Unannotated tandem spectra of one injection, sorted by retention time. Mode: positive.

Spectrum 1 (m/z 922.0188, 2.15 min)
301.1424|10.75
693.5311|3.48
737.0680|3.69
922.0079|100.00

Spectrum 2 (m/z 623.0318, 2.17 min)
125.9907|4.08
204.9760|3.67
248.9771|3.37
287.9466|5.24
289.9417|9.28
290.9240|3.76
291.9403|4.54
329.9560|3.62
331.9524|12.13
333.9465|4.23
349.9650|3.64
351.9586|8.62
353.9562|5.25
354.9364|3.19
373.9655|4.37
391.9758|3.27
393.9712|18.81
394.9686|3.12
395.9662|4.18
413.9756|14.29
414.9585|3.28
415.9721|17.47
455.9857|18.88
457.9887|5.76
475.9942|24.03
477.9867|41.74
478.9903|4.13
540.0059|100.00
541.0034|10.97
558.0153|34.25
559.0237|4.21
623.0322|88.81

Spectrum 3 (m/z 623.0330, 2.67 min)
125.9899|4.37
245.9341|4.22
269.9351|3.68
287.9414|3.78
289.9443|9.96
290.9252|6.18
291.9354|4.03
331.9508|12.98
349.9686|3.46
351.9615|9.95
352.9403|4.74
353.9493|4.16
373.9625|5.52
393.9691|22.82
395.9686|4.46
413.9710|13.14
415.9720|16.93
416.9560|4.00
455.9867|20.01
457.9827|6.46
475.9917|20.97
477.9867|41.07
478.9947|4.83
494.0092|3.81
540.0071|99.83
541.0053|12.27
558.0148|32.01
559.0170|4.37
623.0320|100.00

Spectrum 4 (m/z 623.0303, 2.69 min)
125.9906|4.44
204.9723|4.43
245.9399|3.88
267.9403|3.55
269.9337|4.87
287.9475|6.59
289.9407|8.41
290.9292|4.20
291.9391|5.51
309.9500|3.86
311.9493|3.92
331.9537|14.12
333.9508|4.95
349.9617|3.34
351.9597|10.90
353.9544|6.26
354.9358|3.32
373.9648|4.31
393.9681|23.89
394.9718|3.25
395.9673|4.54
413.9758|13.62
415.9732|10.85
455.9818|17.71
457.9888|8.05
475.9936|24.11
477.9898|43.95
478.9881|5.75
540.0054|100.00
541.0056|12.62
558.0179|33.98
559.0183|3.85
623.0328|97.94

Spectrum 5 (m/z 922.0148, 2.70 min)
301.0155|9.84
301.0708|70.90
302.0759|8.71
303.0783|6.37
499.0910|3.43
527.9882|3.96
644.0163|4.21
677.9886|5.38
789.9982|5.19
873.3430|3.48
922.0132|100.00

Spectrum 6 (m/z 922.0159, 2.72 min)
277.0355|4.15
285.1331|4.43
301.0733|52.54
302.0822|5.94
303.0677|5.33
303.1544|4.60
304.1016|4.32
480.0434|3.76
519.9833|4.82
667.0677|4.04
677.9983|5.27
922.0161|100.00

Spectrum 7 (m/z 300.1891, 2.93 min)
95.0368|9.13
95.0808|4.79
101.0791|5.36
109.0334|4.34
114.0625|16.97
122.0734|8.40
128.8466|4.23
130.0558|5.30
132.0770|4.68
136.0776|5.58
137.0939|7.44
141.0640|16.24
152.0528|4.40
152.0795|4.79
154.1236|9.08
157.0732|4.00
159.0941|5.41
168.0666|5.47
172.0692|4.90
180.0782|4.23
194.1072|4.11
198.0789|6.93
204.0970|7.50
204.1442|26.61
217.0638|4.51
225.1190|5.36
230.1203|4.51
242.1159|7.33
250.1559|21.42
268.1666|100.00
269.1342|4.96
269.1632|10.49
270.1701|12.57
281.1558|4.40
298.1488|4.06
300.1891|23.84

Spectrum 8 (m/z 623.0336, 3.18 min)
125.9917|4.59
245.9360|3.92
267.9437|3.16
269.9406|4.84
274.9297|3.95
287.9364|3.58
289.9438|10.76
290.9254|4.36
291.9413|4.33
292.9137|4.22
329.9603|5.18
331.9560|10.61
333.9499|3.62
349.9628|3.70
351.9591|10.57
352.9439|3.68
353.9504|5.07
371.9691|3.50
373.9663|5.07
393.9716|26.18
395.9654|5.44
413.9771|16.66
415.9726|12.59
416.9611|3.38
455.9831|21.89
457.9837|7.31
475.9922|24.26
477.9871|36.02
478.9889|4.11
540.0068|100.00
541.0106|10.42
558.0135|33.49
559.0267|3.58
623.0318|95.35

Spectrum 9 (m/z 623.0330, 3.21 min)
125.9910|4.21
204.9725|3.33
247.9330|3.42
248.9814|3.32
269.9379|5.66
287.9451|4.52
289.9369|7.08
290.9249|6.24
291.9426|5.50
311.9491|3.71
329.9554|5.37
331.9485|10.97
333.9442|3.83
349.9630|2.91
351.9536|7.44
352.9402|3.14
353.9467|4.15
373.9634|5.98
393.9696|23.07
395.9664|5.11
413.9766|16.11
414.9744|3.06
415.9753|13.06
455.9865|18.92
457.9865|6.05
475.9941|23.46
477.9882|39.40
478.9919|6.41
539.8592|3.35
540.0072|100.00
541.0105|12.58
558.0176|31.20
559.0259|5.21
623.0323|83.75

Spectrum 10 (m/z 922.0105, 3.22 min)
100.0752|5.72
167.0379|4.51
235.8721|4.07
248.0931|4.01
483.1881|3.96
589.2098|5.11
647.3799|4.51
719.5944|4.67
765.4286|3.90
789.9481|3.68
922.0128|100.00

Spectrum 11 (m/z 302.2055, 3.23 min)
99.0472|2.30
110.0738|3.59
113.0674|4.12
114.0507|3.59
115.0482|2.88
130.1185|6.71
132.0753|10.57
138.1255|9.76
139.1104|7.00
141.0145|2.66
141.0639|38.70
142.0648|4.92
156.1351|2.80
166.1478|2.11
169.0676|2.04
170.1255|2.95
171.1382|4.41
183.0934|2.52
191.1091|2.09
206.1200|2.69
206.1666|17.66
207.1723|2.13
221.1042|2.11
225.0901|3.02
225.1203|3.55
225.1532|3.57
227.1411|10.33
228.1442|2.80
232.1840|2.66
252.1624|13.04
253.1748|2.90
270.1196|6.48
270.1793|100.00
271.1747|11.46
272.1934|3.04
302.2060|23.33

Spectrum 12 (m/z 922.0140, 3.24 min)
284.1044|3.98
286.1164|4.71
353.1314|4.14
483.6598|4.20
608.2587|5.91
655.1409|3.81
675.2047|4.71
746.7407|3.92
789.9921|9.94
922.0157|100.00

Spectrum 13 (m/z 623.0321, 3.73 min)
125.9888|4.33
204.9691|3.15
248.9755|3.19
287.9464|5.29
289.9408|6.81
291.9372|4.44
311.9485|3.79
329.9590|5.36
331.9544|14.29
333.9460|3.23
349.9682|3.25
351.9604|7.21
352.9484|4.41
353.9550|4.73
354.9376|4.01
371.9673|3.32
373.9627|3.55
393.9682|22.75
395.9679|3.33
413.9765|13.99
415.9760|11.39
416.9580|3.28
455.9871|17.46
457.9807|6.10
475.9913|21.72
477.9901|38.99
478.9876|5.13
493.9992|3.29
540.0045|100.00
541.0092|10.64
558.0153|30.56
559.0263|4.11
623.0340|86.43

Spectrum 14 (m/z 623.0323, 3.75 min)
125.9902|3.60
204.9703|3.25
245.9355|3.85
247.9373|3.21
267.9446|3.53
269.9337|4.26
287.9473|4.54
289.9442|7.90
290.9244|3.57
291.9336|4.74
311.9529|3.15
329.9555|4.48
331.9539|14.98
333.9469|3.13
349.9664|3.13
351.9621|9.46
353.9517|4.94
354.9387|4.08
373.9619|3.95
391.9798|4.07
393.9685|23.45
395.9653|4.32
413.9778|13.81
415.9672|12.56
416.9563|3.26
455.9872|21.18
457.9843|7.04
475.9954|23.05
476.9850|3.19
477.9876|34.56
478.9837|5.44
540.0047|100.00
541.0097|8.92
558.0184|32.86
559.0119|4.52
623.0317|89.83

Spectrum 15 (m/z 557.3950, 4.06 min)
104.0701|2.64
107.0847|2.64
115.0381|2.78
124.1177|3.31
147.1166|5.06
149.0318|2.56
149.1332|2.74
156.0706|2.64
161.1335|6.37
163.1464|4.91
192.0668|5.16
201.1662|3.42
222.1391|3.13
239.1546|2.81
245.0944|2.56
246.1030|2.67
250.0678|2.74
254.1095|3.31
257.2219|4.63
259.0856|2.67
280.1384|3.31
285.0485|2.56
304.1710|3.42
351.1848|2.81
440.2694|3.06
442.4140|7.23
443.3940|2.99
443.4199|3.92
459.3399|10.11
459.4280|100.00
460.4284|34.06
461.4363|4.95
472.1643|4.77
477.4450|11.11
478.4167|5.77
557.3929|8.37

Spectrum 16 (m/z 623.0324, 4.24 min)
125.9912|4.32
204.9728|3.53
245.9361|5.20
267.9413|2.80
269.9359|5.14
287.9482|3.76
289.9393|5.18
290.9272|4.16
291.9387|3.82
292.9163|3.62
309.9408|2.85
311.9496|3.98
329.9589|3.84
331.9534|11.47
333.9511|4.21
349.9590|2.85
351.9620|7.03
352.9443|4.60
353.9594|5.07
373.9684|3.35
391.9731|2.80
393.9705|23.95
395.9671|5.04
413.9778|17.72
415.9711|13.55
455.9854|22.45
456.9892|3.44
457.9822|7.07
475.9954|23.20
477.9906|38.33
478.9844|3.84
540.0052|100.00
541.0018|10.57
558.0171|31.47
559.0234|5.33
623.0327|83.55

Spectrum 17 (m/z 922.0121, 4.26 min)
230.1170|4.10
271.0737|4.47
287.1298|4.47
302.1534|6.43
406.2184|4.10
433.2240|4.53
495.2109|4.53
596.2913|5.27
655.7184|4.90
656.2391|4.16
684.1953|5.33
805.4254|4.41
814.3598|4.65
817.0344|5.02
922.0215|100.00

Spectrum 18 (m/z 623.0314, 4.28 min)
125.9891|3.56
269.9369|4.44
274.9329|4.39
287.9453|6.84
289.9417|9.46
290.9277|4.63
291.9377|5.93
311.9420|5.43
329.9580|4.95
331.9544|12.16
351.9602|10.01
352.9371|3.45
353.9541|5.76
373.9590|4.14
393.9696|27.69
395.9619|4.80
411.9801|3.59
413.9679|13.10
415.9708|12.74
455.9859|22.29
457.9856|6.05
475.9919|22.17
477.9867|33.01
478.9752|4.03
479.0003|4.23
494.0062|3.71
540.0067|100.00
541.0052|13.69
558.0178|36.70
623.0308|98.56

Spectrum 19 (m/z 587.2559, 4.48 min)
120.0698|1.34
193.0811|1.90
198.1532|1.33
216.1472|1.20
224.1384|1.14
236.0997|1.30
239.1448|1.47
302.1309|1.38
370.1974|1.49
389.0495|1.15
413.1442|1.58
413.2377|1.10
419.2614|1.22
431.2232|1.60
437.2972|1.94
441.2737|1.55
449.2611|1.49
469.3262|1.25
469.4134|1.12
473.3315|2.00
487.4226|2.90
488.4218|2.67
491.3204|4.90
492.3354|1.74
507.3048|3.20
508.2998|1.26
533.2393|1.36
534.1838|1.12
539.2478|2.66
541.2377|1.46
551.2148|2.35
557.2357|1.26
569.1550|1.65
569.2443|10.19
570.2443|4.31
587.2548|100.00

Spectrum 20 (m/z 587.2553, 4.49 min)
107.0779|4.56
116.0645|4.49
152.1031|4.62
161.1022|4.89
165.0646|4.43
204.1248|4.43
264.1430|4.82
278.0758|4.82
352.1407|4.43
386.1887|5.62
388.2166|5.55
410.2017|4.43
433.2578|4.69
464.1158|4.56
473.3295|5.42
487.4091|13.48
491.3319|10.63
492.3147|9.51
518.0419|4.89
534.1870|4.49
534.2235|4.69
551.2119|5.22
552.2224|4.82
558.0308|6.54
569.1622|6.21
569.2198|11.56
569.2424|11.96
570.2570|4.89
587.2547|100.00

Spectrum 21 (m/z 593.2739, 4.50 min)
128.0816|3.34
130.0497|3.34
142.9352|6.09
202.1343|3.83
207.1185|3.29
209.1022|3.34
226.1197|3.93
254.9316|3.34
276.1423|4.22
297.1199|3.39
315.1564|4.67
336.1397|3.59
339.2788|3.93
344.1797|4.08
359.2386|3.44
377.7056|3.39
400.1332|3.63
417.2029|3.49
460.2011|4.86
531.3022|3.49
576.2084|4.91
591.2591|4.52
593.2752|100.00

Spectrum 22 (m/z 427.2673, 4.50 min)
123.0779|5.93
124.0823|6.87
133.0604|9.05
145.0731|6.63
147.1185|5.54
157.1067|6.32
158.0596|5.54
165.1363|6.01
171.1090|5.77
174.1017|7.18
176.1457|5.54
201.1158|7.64
203.1449|5.62
207.0236|5.69
248.1492|7.64
254.1527|5.23
257.0911|5.54
262.1009|5.77
279.1796|7.64
293.1824|5.69
295.1710|8.42
295.2155|5.23
312.1015|5.69
315.1302|5.38
330.1844|6.56
340.2709|5.62
361.1416|5.69
369.1197|5.93
386.2452|7.49
388.2164|5.23
410.1745|6.87
424.2838|6.48
425.2249|13.65
425.2672|18.57
427.2650|100.00

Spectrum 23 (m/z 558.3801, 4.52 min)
109.0976|3.64
135.1189|2.36
149.1307|7.23
161.1348|2.74
175.1501|4.11
201.1617|3.71
331.0802|2.15
367.3254|3.00
460.4167|100.00
461.4164|31.57
462.4129|4.21
478.4229|10.01
479.4110|2.88
558.3827|8.86

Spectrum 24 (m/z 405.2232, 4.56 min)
114.0538|6.08
125.0932|5.84
132.0397|6.77
135.0779|8.88
135.1095|6.46
137.0459|100.00
138.0443|8.26
153.0822|6.62
155.0851|7.71
161.8297|5.53
178.1201|5.22
182.0910|5.37
185.1199|7.63
197.0425|5.37
224.0675|5.61
227.0636|6.54
229.1295|11.45
236.1381|5.53
251.2082|8.88
258.1496|8.41
275.1306|8.26
291.0793|5.92
304.1818|5.22
389.2255|12.23
403.1727|12.23
403.2115|23.60
403.2853|5.53
405.2188|43.99

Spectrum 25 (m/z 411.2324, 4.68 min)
105.0643|3.75
116.0877|3.62
120.0243|2.92
127.1266|4.36
130.0686|6.24
131.0847|4.14
141.1021|3.58
144.0786|3.14
145.0588|6.59
146.0550|2.92
157.0960|2.97
165.0769|4.10
173.0957|2.97
183.1137|3.36
199.1490|3.75
207.1100|3.45
221.0638|3.01
227.1591|3.58
228.1428|3.14
245.0755|2.97
254.1502|3.92
254.1898|3.31
257.0546|2.97
280.1750|6.02
283.1118|3.88
298.2179|4.89
301.1484|4.75
307.0936|2.92
312.1160|3.49
322.1862|4.58
349.0734|4.01
359.2486|3.23
360.1790|3.31
380.2152|3.79
409.2366|12.17
411.2334|100.00

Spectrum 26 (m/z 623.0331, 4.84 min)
125.9899|4.69
204.9707|3.43
289.9441|7.16
290.9312|5.69
292.9224|3.27
311.9559|3.32
331.9521|12.67
333.9454|4.06
351.9593|7.95
352.9467|3.29
353.9555|4.63
371.9734|3.04
373.9678|5.51
391.9783|3.70
393.9704|24.17
395.9626|3.98
411.9813|3.67
413.9749|17.38
415.9723|14.50
455.9906|19.26
457.9860|6.16
475.9936|22.40
477.9879|38.55
478.9874|4.32
540.0062|100.00
541.0098|11.96
558.0193|33.82
559.0220|4.18
623.0305|87.81

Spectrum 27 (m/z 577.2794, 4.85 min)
101.0484|0.82
109.0998|0.89
142.9086|2.67
142.9360|9.49
144.9315|1.63
156.0808|1.90
159.1129|0.85
160.9406|1.48
177.0864|0.83
178.0956|0.85
196.1279|0.91
200.0494|0.98
213.1660|1.05
239.1756|0.91
255.2178|1.70
261.1360|1.09
321.2625|1.10
344.2048|0.85
351.2101|0.97
364.2430|0.89
381.2968|2.03
382.3177|1.67
399.3163|0.86
417.3302|0.91
441.2737|1.21
442.3333|0.89
458.3207|1.12
459.2788|1.26
461.3014|4.50
462.2932|2.26
475.3451|2.74
476.3157|1.40
476.3444|1.00
477.3542|1.26
541.2682|2.24
577.2782|100.00

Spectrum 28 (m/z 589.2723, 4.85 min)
95.0811|3.53
105.0365|4.41
135.0396|4.21
147.1009|3.89
177.1618|4.21
179.1171|3.48
185.0892|3.53
191.1280|3.48
195.1192|3.95
201.0499|3.84
209.1017|3.79
249.0918|4.21
258.0907|4.83
261.1840|3.84
263.1234|4.93
271.1265|3.89
273.2260|4.67
298.2073|3.69
319.2377|3.58
332.2044|5.24
333.1723|3.48
336.1646|3.95
344.1376|4.98
353.0421|4.36
399.2758|4.72
399.3044|8.20
417.3307|16.56
431.1537|3.69
471.2695|3.53
553.2476|4.62
558.2937|4.31
571.1763|6.44
571.2679|32.50
572.2123|6.38
572.2702|11.99
589.2725|100.00

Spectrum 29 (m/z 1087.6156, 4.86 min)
399.3101|3.87
417.3354|11.15
418.3365|3.68
429.2204|3.59
453.3822|3.65
457.3308|7.68
470.3785|11.99
471.3804|5.26
475.2261|4.50
475.3415|100.00
476.3378|28.39
477.3482|4.57
497.2970|5.54
550.3211|5.95
551.2475|3.56
551.3439|4.38
552.3337|4.19
553.2917|3.78
555.1820|3.65
555.2969|48.10
556.2953|17.31
557.2920|4.09
558.3261|3.49
909.6710|3.97
927.6627|5.82
927.7078|6.01
929.7108|4.34
985.6645|4.31
989.6285|4.82
1007.5191|5.44
1007.6587|29.83
1008.4999|3.65
1008.5656|3.43
1008.6550|23.73
1009.6478|9.91
1087.6140|15.05

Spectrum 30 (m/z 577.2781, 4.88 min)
142.9031|1.69
142.9359|17.88
145.0959|2.09
160.9454|1.29
166.0514|1.05
168.0032|1.32
180.0696|1.11
185.1268|1.21
213.0906|1.23
213.9556|1.00
227.0459|1.02
251.1778|1.21
259.1617|1.38
293.1026|1.08
333.0934|1.23
355.1744|1.18
381.3132|1.99
434.1415|1.03
455.3101|2.99
457.3211|1.42
458.3358|1.00
459.3023|1.00
461.2915|3.04
466.2325|1.93
475.3039|1.05
475.3376|2.06
476.3410|1.68
477.3209|1.79
575.2615|1.00
575.3329|1.32
577.2767|100.00

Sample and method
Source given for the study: animalia
Acquired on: maXis
Preparation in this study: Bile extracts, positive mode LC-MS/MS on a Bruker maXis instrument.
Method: positive mode LC-MS/MS, maXis
Material: bile
Data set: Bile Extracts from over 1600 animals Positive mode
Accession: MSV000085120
